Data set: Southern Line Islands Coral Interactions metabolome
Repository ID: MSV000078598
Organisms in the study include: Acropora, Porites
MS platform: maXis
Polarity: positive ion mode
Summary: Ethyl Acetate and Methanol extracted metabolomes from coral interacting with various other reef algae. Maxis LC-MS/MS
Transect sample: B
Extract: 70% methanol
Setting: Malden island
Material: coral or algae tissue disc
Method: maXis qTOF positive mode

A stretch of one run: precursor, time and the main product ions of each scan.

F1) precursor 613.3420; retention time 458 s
intense (over 33%): 123.037 155.085 156.111 171.116 179.094 197.096 209.154 217.100 223.151 227.117 247.144 271.193 288.093 289.053 293.070 293.128 294.141 295.101 295.176 296.145 299.122 304.853 308.181 325.203 346.424 353.229 361.223 367.184 460.408 474.323 493.314 497.181 535.334 547.328 550.189 554.333

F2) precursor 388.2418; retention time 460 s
intense (over 33%): 341.179 342.182 388.246
moderate (8 to 33%): 97.104 105.071 107.086 113.062 119.021 121.033 125.057 143.086 144.063 147.077 148.110 149.020 149.101 151.077 152.986 153.023 164.924 167.103 169.039 175.086 193.118 194.120 211.061 227.084 231.845 251.104 285.256 287.161 330.171 336.206 343.216 345.244 359.196

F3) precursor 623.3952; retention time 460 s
intense (over 33%): 121.103 135.117 147.957 161.138 178.106 181.051 203.147 257.142 261.156 278.173 288.167 293.176 325.195 326.982 330.059 333.165 341.173 342.184 347.173 347.221 357.262 377.228 377.290 393.323 415.119 435.323 437.302 450.659 468.778 492.855 525.146 561.199 605.387 606.420 607.249 621.435

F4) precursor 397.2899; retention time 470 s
intense (over 33%): 109.099 111.043 137.058 163.116 175.113 179.143 277.179 307.222
moderate (8 to 33%): 107.088 121.106 123.081 123.116 125.058 138.062 151.077 153.122 161.096 164.115 169.088 177.127 181.124 182.122 195.138 203.143 205.160 211.055 231.173 245.159 263.206 268.212 291.195 308.228 323.223 347.262 349.269 353.192

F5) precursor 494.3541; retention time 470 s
intense (over 33%): 322.346
moderate (8 to 33%): 155.012 323.351 340.357
faint (up to 8%): 89.116 125.060 135.054 142.022 152.094 155.111 163.112 165.049 165.083 171.058 183.062 185.077 195.086 207.058 242.288 247.136 261.069 279.197 289.151 296.200 304.169 319.218 323.206 324.347 341.349 367.198 382.313 414.024 420.323 421.319 475.329 491.353

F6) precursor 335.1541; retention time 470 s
intense (over 33%): 158.107 333.198 333.279
moderate (8 to 33%): 96.087 98.977 108.052 127.073 128.119 143.086 145.097 165.083 181.013 193.990 196.086 203.079 207.129 209.082 211.058 211.150 218.096 221.081 224.126 225.128 235.093 241.050 241.075 243.805 247.205 253.126 263.129 265.111 275.101 287.148 313.201 316.146 333.322

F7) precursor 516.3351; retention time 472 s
intense (over 33%): 112.029 131.003 136.118 176.992 231.138 350.262 457.306 473.297 475.318 513.359
moderate (8 to 33%): 120.965 139.071 162.886 175.038 217.065 219.114 221.125 240.137 248.238 269.887 275.088 286.309 309.157 313.261 323.192 352.209 359.078 361.927 388.260 413.340 435.198 437.681 451.111 455.287 503.298 514.284

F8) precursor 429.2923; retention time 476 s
intense (over 33%): 109.103 131.091 132.990 133.095 149.008 149.100 161.133 162.962 163.074 165.098 167.032 173.132 187.942 189.078 191.104 193.085 195.102 197.158 212.100 223.130 227.090 230.124 250.911 295.207 307.169 311.297 316.136 331.192 331.224 343.194 343.227 371.227 403.202 414.227 427.164 427.283

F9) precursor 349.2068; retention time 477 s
intense (over 33%): 107.084 119.090 123.120 130.999 179.072 193.074 197.085 223.053 233.156 237.108 250.064 283.065 296.193 313.204 331.212 332.216 343.188
moderate (8 to 33%): 91.055 93.071 108.069 109.064 113.064 127.111 135.098 157.140 164.110 207.072 213.046 217.077 219.115 223.130 227.072 245.113 279.194 295.190 346.899

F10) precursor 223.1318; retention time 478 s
intense (over 33%): 98.977 112.991 131.002
moderate (8 to 33%): 95.088 100.990 113.993 114.949 115.054 116.929 118.970 119.084 128.053 131.082 133.098 134.936 142.976 143.958 146.079 149.016 156.993 159.080 161.095 167.055 169.088 173.132 177.957 187.149 199.065 219.049
faint (up to 8%): 116.985 149.092 200.069

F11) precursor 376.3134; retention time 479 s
intense (over 33%): 98.036 128.965 131.000 147.012 174.985 175.107 179.146 195.064 207.060 209.079 237.062 237.185 239.104 255.135 260.086 303.246 320.176 328.216 329.199 331.261 336.209 343.194 355.271 367.225 372.423 374.369 376.317
moderate (8 to 33%): 99.000 134.004 155.009 219.102 271.997 291.362 313.177 313.205 321.987

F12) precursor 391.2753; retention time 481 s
intense (over 33%): 105.069 343.195 389.250
moderate (8 to 33%): 109.103 111.077 115.052 122.064 129.074 135.121 137.062 147.113 149.023 150.024 155.009 164.074 165.090 181.110 182.979 183.008 184.122 188.988 193.090 257.067 264.091 289.131 298.214 299.222 320.236 325.023 339.231 340.919 346.269 361.204 371.214 375.228 389.301

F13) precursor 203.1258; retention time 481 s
intense (over 33%): 67.055 105.068 107.053 109.102 117.069 123.115 125.044 131.016 141.093 142.075 144.099 147.092 151.038 152.952 156.097 162.089 165.113 167.034 173.058 177.048 177.077 177.114 180.989 183.111 185.069 188.988 189.024 190.985
moderate (8 to 33%): 101.931 113.936 114.971 148.025 198.989

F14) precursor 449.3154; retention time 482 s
intense (over 33%): 113.060 116.057 135.117 147.125 151.075 151.109 175.078 191.140 193.082 195.125 208.107 223.095 223.151 254.198 263.119 265.170 275.003 275.124 329.212 335.137 337.152 343.189 343.257 345.240 355.228 362.170 363.212 369.146 369.200 378.226 413.296 431.267 431.314 432.319 434.323 447.292

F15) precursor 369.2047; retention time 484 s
intense (over 33%): 93.074 95.083 99.050 105.073 108.996 109.060 109.100 113.059 119.083 124.084 131.000 135.119 137.030 139.036 139.111 145.013 147.000 148.869 149.002 159.065 167.042 199.057 201.146 237.087 239.111 245.106 268.212 275.151 299.181 311.211 313.145 321.213 327.218 329.209 351.169 369.210

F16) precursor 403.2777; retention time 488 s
intense (over 33%): 131.085 319.194 337.207 385.271 401.296 403.283
moderate (8 to 33%): 107.086 110.974 121.100 123.042 126.065 129.071 131.002 137.069 137.097 153.053 157.110 161.130 163.117 165.162 171.155 177.130 185.138 187.083 209.122 243.020 245.200 251.113 284.134 291.158 302.100 347.254 355.224 358.267 371.233 372.211

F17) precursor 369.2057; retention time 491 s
intense (over 33%): 96.093 97.963 98.972 110.972 111.044 111.082 117.067 120.056 121.103 123.042 125.102 131.014 149.136 151.111 162.132 166.028 171.006 177.159 179.143 180.149 181.051 184.093 188.086 191.145 193.154 199.068 203.104 203.181 212.083 215.035 242.118 243.942 269.113 291.121 305.142 323.228

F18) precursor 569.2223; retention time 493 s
intense (over 33%): 95.009 129.073 135.117 174.097 184.079 187.111 219.188 223.103 236.141 239.123 255.162 262.145 280.170 288.693 296.152 300.884 317.213 320.696 328.795 334.180 343.895 346.213 350.701 363.288 391.856 393.248 403.280 425.261 444.209 459.256 465.285 473.309 504.325 505.327 537.819 567.188

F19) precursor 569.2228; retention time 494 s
intense (over 33%): 109.073 109.100 121.096 124.042 150.039 153.087 159.057 162.137 167.148 195.097 224.151 234.160 235.175 258.280 263.118 263.225 265.085 274.154 279.200 297.697 302.169 308.866 319.218 342.181 347.269 351.225 428.831 432.209 457.312 473.322 511.862 537.349 547.570 550.326 567.254 567.339

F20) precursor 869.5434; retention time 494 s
intense (over 33%): 553.258
moderate (8 to 33%): 137.095 189.128 332.011 336.224 337.162 339.120 339.287 343.161 404.273 421.272 433.369 435.962 443.336 459.336 461.339 463.244 487.219 490.409 491.185 491.220 533.282 541.245 544.816 550.429 554.252 554.762 561.434 588.521 708.341 736.667 776.337 787.563 787.753 828.540 867.584

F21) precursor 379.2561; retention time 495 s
intense (over 33%): 98.984 123.117 155.008 377.344
moderate (8 to 33%): 95.090 99.016 106.071 107.084 117.071 118.918 123.044 123.080 135.008 137.060 137.097 145.100 155.071 175.143 187.030 189.078 208.073 217.852 219.022 227.093 243.169 253.047 257.084 279.190 289.188 309.154 319.232 321.202 329.202 329.275 377.274 377.406

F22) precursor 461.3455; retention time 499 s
intense (over 33%): 125.102 165.090 177.167 178.133 183.100 185.131 187.132 193.073 196.133 233.116 251.164 279.161 296.111 305.142 317.134 373.270 375.246 375.294 387.926 404.318 423.224 443.347 445.353 459.237 459.298 459.339
moderate (8 to 33%): 93.071 120.086 135.117 179.130 197.132 207.072 261.166 401.231 453.236 459.418

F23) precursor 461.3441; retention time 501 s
intense (over 33%): 174.099 254.112 373.346 443.340 459.309 459.343
moderate (8 to 33%): 115.073 123.049 131.082 133.088 139.111 144.977 148.049 163.121 176.995 209.165 215.120 231.166 259.179 295.183 299.225 334.267 334.311 336.281 349.190 355.252 360.225 375.263 375.332 391.202 401.186 444.359 447.300 453.223 458.318 459.263

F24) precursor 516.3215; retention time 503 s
intense (over 33%): 123.115 139.109 143.069 153.090 158.962 159.115 174.126 175.165 184.074 195.148 217.074 221.234 227.051 232.151 249.136 257.253 259.137 266.138 295.190 331.210 344.175 371.156 371.221 405.242 411.679 430.374 455.386 456.306 457.329 479.130 501.281 504.111 504.186 505.313 513.390 514.365

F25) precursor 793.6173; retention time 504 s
intense (over 33%): 221.175 222.182 236.163 250.177 266.175
moderate (8 to 33%): 66.006 109.012 132.861 148.110 149.078 150.086 177.088 178.121 180.096 192.136 199.110 206.154 219.137 220.166 251.183 278.210 362.304 377.239 401.242 403.331 405.254 406.284 408.303 408.335 413.215 421.175 445.178 457.304 461.399 489.343 565.365

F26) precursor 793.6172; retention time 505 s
intense (over 33%): 221.175 236.161 250.179 266.173
moderate (8 to 33%): 108.042 136.071 164.107 220.162 222.180 223.181 251.179 252.178 267.174 362.300 363.305 405.340 407.292 408.308
faint (up to 8%): 124.044 137.084 206.111 206.156 229.201 230.127 234.163 248.168 249.177 257.116 264.153 334.309 352.183 371.168 406.293 411.174 416.775 464.311

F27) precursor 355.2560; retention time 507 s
intense (over 33%): 51.915 91.056 119.086 124.009 133.105 136.937 137.097 142.014 153.026 159.118 161.097 162.089 171.116 178.101 184.119 187.100 195.173 207.038 207.138 208.136 213.881 221.122 223.133 230.030 237.074 249.055 271.219 277.095 279.207 280.215 285.158 310.102 331.221 332.225 353.228 355.255

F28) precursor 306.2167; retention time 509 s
intense (over 33%): 178.100
moderate (8 to 33%): 95.087 123.115 132.994 133.100 135.082 139.069 141.057 147.116 159.077 162.084 162.124 163.148 170.107 171.096 179.181 180.100 187.106 188.114 209.105 213.078 228.036 235.061 241.106 243.136 261.160 263.132 272.884 295.190
faint (up to 8%): 91.053 107.082 122.104 181.104 182.059 227.105 263.161

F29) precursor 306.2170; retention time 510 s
intense (over 33%): 171.092 178.100
moderate (8 to 33%): 88.868 107.086 117.065 119.044 119.082 125.020 136.934 137.134 144.085 150.059 159.077 162.087 163.096 164.077 179.093 189.100 220.096 224.962 226.086 227.078 228.126 241.100 247.163 248.176 249.105 251.179 255.097 260.151 266.244 274.897 279.210 292.168 295.204 304.162

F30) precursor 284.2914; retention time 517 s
intense (over 33%): 102.092 163.145 200.198
moderate (8 to 33%): 94.115 97.061 100.082 100.114 103.097 105.065 114.089 116.107 117.069 123.113 130.119 139.050 142.016 142.123 149.129 149.146 152.121 158.170 159.117 171.102 172.168 172.951 185.123 186.091 207.109 215.222 228.135 232.934 240.235 243.100 262.154 265.189 271.157
